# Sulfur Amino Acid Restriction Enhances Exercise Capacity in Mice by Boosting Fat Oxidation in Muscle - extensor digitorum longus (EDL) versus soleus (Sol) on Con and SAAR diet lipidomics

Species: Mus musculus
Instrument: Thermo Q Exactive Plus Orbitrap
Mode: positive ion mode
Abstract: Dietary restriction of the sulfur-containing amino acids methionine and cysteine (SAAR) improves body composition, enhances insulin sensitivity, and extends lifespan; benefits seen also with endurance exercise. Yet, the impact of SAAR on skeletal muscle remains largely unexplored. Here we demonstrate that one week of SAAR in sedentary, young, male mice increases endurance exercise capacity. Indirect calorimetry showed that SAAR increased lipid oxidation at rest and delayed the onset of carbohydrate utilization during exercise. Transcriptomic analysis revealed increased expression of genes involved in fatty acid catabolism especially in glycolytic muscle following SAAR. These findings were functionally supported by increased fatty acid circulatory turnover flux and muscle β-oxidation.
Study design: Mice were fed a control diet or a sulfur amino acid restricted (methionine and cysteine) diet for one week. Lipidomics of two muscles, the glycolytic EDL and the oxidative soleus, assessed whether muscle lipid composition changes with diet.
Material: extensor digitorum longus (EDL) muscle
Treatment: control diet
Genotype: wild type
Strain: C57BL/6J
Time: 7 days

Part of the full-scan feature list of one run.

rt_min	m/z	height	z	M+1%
19.00	838.749	2.6e5	-	-
19.00	825.696	2.3e5	-	-
19.00	915.814	2.2e5	-	-
19.03	846.734	6.6e5	-	-
19.03	550.555	4.7e5	1	31
19.03	799.679	4.2e5	-	-
19.03	568.566	2.6e5	-	-
19.03	970.806	2.5e5	-	-
19.05	713.655	6.1e5	-	-
19.05	936.800	4.9e5	-	-
19.05	884.770	4.2e5	1	54
19.05	897.754	3.5e5	-	-
19.05	975.820	3.3e5	-	-
19.05	533.528	3.1e5	-	-
19.07	521.456	2.1e6	1	36
19.07	797.661	1.8e6	1	39
19.07	834.754	9.1e5	1	58
19.07	549.487	5.7e5	1	35
19.07	788.752	5.5e5	-	-
19.07	791.998	4.8e5	-	-
19.07	493.425	4.3e5	-	-
19.07	906.775	3.6e5	-	-
19.07	635.524	3.6e5	-	-
19.07	784.777	2.3e5	-	-
19.10	864.764	8.6e5	1	67
19.10	626.607	2.9e5	-	-
19.10	440.267	2.7e5	-	-
19.10	537.879	2.2e5	-	-
19.10	867.921	2.2e5	-	-
19.12	896.770	1.6e6	-	-
19.12	873.692	1.5e6	1	63
19.12	519.440	7.6e5	1	39
19.12	754.691	7.4e5	1	64
19.12	493.533	5.7e5	1	36
19.12	933.762	4.4e5	1	62
19.12	495.440	4.1e5	-	-
19.12	734.774	4.0e5	-	-
19.12	730.654	3.9e5	-	-
19.12	834.735	3.9e5	-	-
19.12	510.560	3.8e5	-	-
19.12	663.639	2.9e5	-	-
19.12	703.653	2.9e5	-	-
19.12	851.710	2.6e5	-	-
19.12	661.685	2.6e5	-	-
19.14	872.748	1.0e6	-	-
19.14	880.737	9.4e5	1	60
19.14	819.475	8.9e5	1	58
19.14	479.392	6.7e5	-	-
19.14	897.692	5.5e5	1	62
19.14	678.712	4.2e5	1	57
19.14	576.506	3.9e5	-	-
19.14	940.795	3.8e5	-	-
19.14	793.428	2.7e5	-	-
19.14	811.703	2.4e5	-	-
19.14	665.700	2.4e5	-	-
19.14	684.659	2.2e5	-	-
19.14	626.588	2.2e5	-	-
19.14	659.599	2.2e5	-	-
19.17	860.769	1.6e6	1	61
19.17	859.748	1.4e6	1	42
19.17	966.752	9.7e5	1	80
19.17	817.982	8.6e5	-	-
19.17	884.754	8.6e5	1	27
19.17	923.770	7.9e5	1	31
19.17	962.815	7.8e5	1	77
19.17	932.788	5.7e5	-	-
19.17	669.509	5.7e5	1	55
19.17	974.815	5.2e5	-	-
19.17	839.650	4.3e5	-	-
19.17	928.795	3.5e5	-	-
19.17	739.748	2.3e5	-	-
19.19	890.779	1.3e6	1	72
19.19	801.695	7.5e5	1	49
19.19	818.972	5.4e5	2	109
19.19	946.806	5.1e5	1	52
19.19	597.487	4.2e5	1	50
19.19	748.791	4.2e5	1	77
19.19	601.518	3.1e5	-	-
19.23	843.948	7.4e5	-	-
19.23	279.159	4.2e5	-	-
19.23	923.706	4.0e5	-	-
19.23	666.600	3.8e5	-	-
19.23	644.560	3.6e5	-	-
19.23	848.665	3.1e5	-	-
19.23	967.841	2.4e5	-	-
19.26	976.833	1.6e6	1	65
19.26	948.783	1.1e6	-	-
19.26	898.764	8.4e5	-	-
19.26	899.709	8.1e5	1	66
19.26	922.785	7.4e5	-	-
19.26	992.769	6.9e5	1	51
19.26	800.759	4.2e5	-	-
19.26	545.456	3.7e5	-	-
19.26	966.811	2.6e5	-	-
19.26	775.739	2.2e5	-	-
19.28	886.784	1.9e6	1	71
19.28	916.795	1.7e6	1	60
19.28	846.526	6.5e5	-	-
19.28	755.742	5.3e5	-	-
19.28	762.805	5.0e5	1	58
